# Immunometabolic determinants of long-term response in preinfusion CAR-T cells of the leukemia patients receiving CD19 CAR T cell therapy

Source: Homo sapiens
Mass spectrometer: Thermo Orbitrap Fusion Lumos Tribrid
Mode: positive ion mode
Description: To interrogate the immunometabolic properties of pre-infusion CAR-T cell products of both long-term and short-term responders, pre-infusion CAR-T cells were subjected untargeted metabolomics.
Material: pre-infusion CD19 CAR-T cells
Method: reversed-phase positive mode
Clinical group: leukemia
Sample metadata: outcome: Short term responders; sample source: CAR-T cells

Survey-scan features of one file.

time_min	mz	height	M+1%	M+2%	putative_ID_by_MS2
12.00	796.5457	1.6e6	-	-
12.00	702.8638	1.6e6	-	-
12.00	111.0916	1.5e6	-	-
12.00	746.5695	1.5e6	46	-
12.00	759.6378	1.5e6	-	-
12.00	799.7077	1.4e6	-	-
12.00	634.8764	1.4e6	-	-
12.00	850.7148	1.4e6	-	-
12.00	753.5887	1.3e6	-	-
12.01	118.0862	1.8e7	6	-
12.01	140.0681	1.9e6	-	-
12.01	151.0978	1.4e6	-	-
12.01	112.0868	1.4e6	-	-
12.01	415.3532	1.3e6	-	-
12.02	136.0617	2.0e6	-	-	C5H6N5+
12.03	124.0869	3.8e6	-	-
12.04	338.3420	1.9e6	25	-
12.05	141.9586	4.1e6	-	-
12.05	182.9853	3.8e6	-	-
12.05	151.0353	3.5e6	12	14
12.05	113.9636	3.4e6	-	-
12.05	112.0868	2.9e6	-	-
12.05	217.1196	2.7e6	-	-
12.05	151.0978	2.7e6	-	-
12.05	192.1244	2.4e6	-	-
12.05	102.0338	2.3e6	-	-
12.05	154.9902	1.5e6	-	-
12.05	271.9166	1.5e6	-	-
12.05	140.9957	1.4e6	-	-
12.05	126.1025	1.3e6	-	-
12.06	139.9878	1.0e7	4	40
12.06	125.9862	9.6e6	4	-
12.06	167.0127	7.5e6	6	-
12.06	111.0201	6.5e6	-	-
12.06	184.9857	6.0e6	6	42
12.06	112.0178	2.5e6	-	-
12.06	255.9442	2.2e6	-	-
12.06	273.9170	1.9e6	-	-
12.06	123.0403	1.9e6	-	-
12.06	100.5099	1.8e6	-	-
12.06	143.9968	1.7e6	-	-
12.17	158.0028	2.4e6	-	-
12.50	140.0818	1.6e6	-	-	C6H10N3O+
12.55	140.0818	1.5e6	-	-	C6H10N3O+
12.59	124.0869	4.7e6	6	-	C6H10N3+
12.59	140.0818	2.2e6	6	-	C6H10N3O+
12.67	118.0862	1.5e6	-	-
12.76	118.0864	1.3e6	-	-
12.82	118.0864	1.5e6	-	-
12.84	113.9636	3.1e6	-	-
12.88	158.9613	5.1e6	-	-
12.94	136.0617	5.6e6	-	-
13.05	158.0028	2.3e6	-	-
13.05	118.0862	1.7e6	-	-
13.26	141.9586	2.8e6	-	-
13.56	118.0862	1.8e6	-	-
13.74	136.0617	5.9e6	-	-
13.86	136.0617	6.0e6	-	-
14.01	136.0617	6.2e6	-	-
14.07	118.0862	1.9e6	-	-
14.22	118.0862	1.7e6	-	-
14.31	131.1178	2.7e6	-	-	C6H15N2O+
14.31	159.1128	1.9e6	-	-
14.47	141.9586	4.5e6	-	-
14.73	124.0524	2.7e6	-	-
14.75	118.0862	1.8e6	-	-
14.87	131.1178	2.6e6	-	-	C6H15N2O+
14.87	118.0862	1.7e6	-	-
14.95	137.1324	1.4e6	-	-
